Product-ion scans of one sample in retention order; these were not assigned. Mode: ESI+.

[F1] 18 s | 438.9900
mz, relative abundance
404.0109, 4
403.0081, 100
381.0261, 13
359.0446, 9
335.0214, 2
323.0203, 2
269.0485, 2
260.8144, 2
258.8174, 4
255.0328, 2
200.8595, 8
199.9904, 6
198.8623, 8
196.8652, 14
144.0631, 6
140.9039, 2
122.0813, 3
82.9451, 34
80.9481, 65
62.9822, 4

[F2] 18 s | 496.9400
mz, relative abundance
461.9681, 3
460.9674, 28
404.0110, 4
403.0080, 100
381.0253, 4
375.0100, 8
260.8149, 5
258.8181, 19
256.8210, 11
254.8243, 4
200.8592, 9
198.8625, 11
196.8647, 7
144.0633, 38
142.9006, 3
140.9038, 9
138.9067, 5
82.9451, 23
80.9481, 50

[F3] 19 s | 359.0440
mz, relative abundance
359.0442, 100
341.0332, 1
315.0537, 4
313.0378, 2
301.0380, 12
287.0587, 15
283.0275, 2
271.0641, 2
270.0512, 2
269.0482, 46
263.0486, 2
257.0484, 8
255.0328, 7
243.0328, 2
226.0065, 3
204.0246, 11
199.9907, 15
189.0609, 2
178.0084, 1
160.0349, 2
146.0190, 3
144.0637, 1
138.0527, 4
134.0189, 4
132.0033, 7
82.9450, 1
80.9480, 7
62.9822, 7

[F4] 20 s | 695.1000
mz, relative abundance
657.2750, 8
652.7443, 8
420.9706, 13
403.0052, 10
359.0447, 100
337.0621, 48
324.2419, 8
315.0810, 53
269.0470, 11
209.0418, 7
54.0376, 5

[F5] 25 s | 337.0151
mz, relative abundance
317.0564, 23
311.0356, 55
309.0543, 20
293.0231, 12
283.0750, 14
279.0585, 20
267.0455, 100
265.0642, 86
249.0360, 12
218.9850, 17
215.0870, 97
204.0255, 43
197.0764, 71
195.0233, 15
160.1807, 12
156.0131, 14
141.9975, 45
114.0215, 11
93.1072, 11
80.9480, 11
68.9942, 8

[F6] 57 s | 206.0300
mz, relative abundance
206.0337, 20
196.0492, 27
188.0708, 31
178.0390, 100
160.0279, 24
159.9352, 5
148.0281, 5
146.0600, 19
141.9785, 9
130.0174, 27
129.0554, 5
112.0069, 6
84.9598, 10
83.0488, 7
83.0435, 4
56.9655, 6

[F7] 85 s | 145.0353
mz, relative abundance
122.0193, 80
121.9665, 3
120.9809, 10
102.9703, 22
99.0441, 4
97.0077, 5
85.9632, 2
85.0285, 3
84.9599, 100
56.9653, 4

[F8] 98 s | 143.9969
mz, relative abundance
122.0193, 25
120.9809, 10
102.9703, 24
88.0233, 8
85.0398, 2
84.9599, 100
79.0181, 13
56.9653, 4

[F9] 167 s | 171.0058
mz, relative abundance
150.0144, 100
149.9405, 57
148.9772, 15
132.0038, 20
131.9298, 20
130.9666, 9
128.1433, 2
125.9616, 4
122.0193, 57
107.9505, 4
100.1123, 7
99.0034, 10
90.9033, 19

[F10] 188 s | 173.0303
mz, relative abundance
167.9510, 4
150.0144, 100
149.9407, 54
148.9770, 13
132.0036, 21
131.9299, 19
130.9672, 5
128.1437, 2
125.9617, 2
122.0193, 59
100.1125, 6
99.0033, 12
90.9034, 17

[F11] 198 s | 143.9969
mz, relative abundance
122.0194, 4
121.9662, 6
120.9809, 2
102.9704, 6
97.0285, 2
88.0233, 53
85.0398, 5
84.9599, 26
81.0145, 2
79.0181, 100
70.0129, 16
60.0813, 3
56.9653, 11

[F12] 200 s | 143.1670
mz, relative abundance
143.1669, 9
102.9703, 3
88.0232, 47
85.0397, 2
84.9598, 13
79.0181, 100
70.0129, 17
56.9653, 9

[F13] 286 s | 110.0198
mz, relative abundance
97.0096, 4
96.0094, 11
90.9477, 2
88.0043, 6
87.0042, 100
86.0065, 3
77.9990, 7
72.9374, 2

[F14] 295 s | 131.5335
mz, relative abundance
117.9598, 3
116.9722, 3
115.9641, 16
113.9637, 30
106.0149, 3
100.0138, 2
98.0073, 10
97.0096, 43
96.0094, 12
90.9478, 2
89.0020, 17
88.0043, 74
87.0041, 100
86.0964, 3
78.9991, 2
77.9990, 9
72.9374, 2
57.0340, 3

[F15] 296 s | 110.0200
mz, relative abundance
97.0096, 3
96.0094, 10
90.9477, 2
88.0042, 6
87.0041, 100
86.0065, 3
77.9990, 8
72.9374, 2

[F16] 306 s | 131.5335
mz, relative abundance
117.9596, 3
116.9721, 4
115.9641, 15
113.9638, 29
106.0152, 2
99.0137, 3
98.0073, 8
97.0096, 44
96.0094, 11
89.0020, 13
88.0043, 67
87.0042, 100
86.0965, 3
77.9990, 8
57.0340, 3

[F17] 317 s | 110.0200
mz, relative abundance
97.0096, 5
96.0093, 11
90.9477, 2
88.0043, 7
87.0041, 100
86.0065, 3
77.9989, 8
72.9373, 3

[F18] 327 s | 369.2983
mz, relative abundance
369.2986, 100
331.6632, 2
256.2999, 2
175.2115, 1
161.1055, 1
86.0605, 2
67.0362, 1

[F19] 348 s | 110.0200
mz, relative abundance
97.0097, 7
96.0094, 10
88.0043, 10
87.0042, 100
86.0065, 3
77.9990, 7
72.9373, 2
70.0655, 4
69.0450, 3

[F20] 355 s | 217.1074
mz, relative abundance
217.1053, 100
176.0815, 5
175.0983, 18
135.0665, 7
134.0712, 5
95.0842, 5

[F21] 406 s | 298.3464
mz, relative abundance
298.3461, 100
237.0320, 2
87.0441, 10
60.0813, 3
52.9536, 2

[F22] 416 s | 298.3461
mz, relative abundance
298.3465, 100
179.1278, 2
87.0445, 15
67.9888, 2
60.0815, 3

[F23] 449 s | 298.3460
mz, relative abundance
298.3461, 100
239.2729, 3
91.9259, 4
87.0441, 14
73.0285, 2

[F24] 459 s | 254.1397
mz, relative abundance
254.1408, 100
220.9003, 4
201.9070, 4
172.0875, 6
87.0442, 25

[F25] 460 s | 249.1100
mz, relative abundance
208.1097, 3
207.1244, 13
206.1283, 3
191.0809, 2
190.0975, 11
166.0989, 6
162.0428, 100
149.0709, 2
148.0864, 4
139.0269, 2
125.0707, 4
124.0870, 39
121.9661, 4
81.0702, 3
62.9295, 2

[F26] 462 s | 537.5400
mz, relative abundance
421.7934, 2
360.9669, 2
345.2108, 2
299.3041, 21
290.0676, 2
283.2817, 5
282.2786, 100
281.2945, 24

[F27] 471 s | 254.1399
mz, relative abundance
254.1405, 100
172.0869, 6
131.0707, 6
87.0442, 26
82.0650, 6

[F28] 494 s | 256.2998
mz, relative abundance
256.2998, 100
251.9103, 6
233.8999, 41
228.8937, 5
221.8996, 2
215.8899, 2
210.8842, 6
203.8896, 2
133.9747, 4
115.9642, 11
60.0812, 4

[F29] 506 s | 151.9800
mz, relative abundance
146.0297, 4
138.9801, 10
133.9747, 11
131.9743, 5
130.0164, 4
129.9789, 15
129.0204, 8
128.0192, 26
118.0349, 5
115.9640, 17
113.9637, 11
111.9683, 31
111.0202, 14
109.0195, 4
107.9598, 4
105.0033, 8
102.9702, 5
101.0251, 3
100.0243, 14
100.0138, 20
98.0073, 5
97.0096, 55
89.0020, 12
88.9524, 7
88.0043, 100
84.9598, 18
78.9989, 10
70.9420, 15

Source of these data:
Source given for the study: environmental samples
Mass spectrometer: Q Exactive
Preparation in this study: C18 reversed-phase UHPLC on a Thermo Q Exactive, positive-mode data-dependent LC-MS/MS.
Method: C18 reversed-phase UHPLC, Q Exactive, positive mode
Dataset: EMP 500 Metabolomics
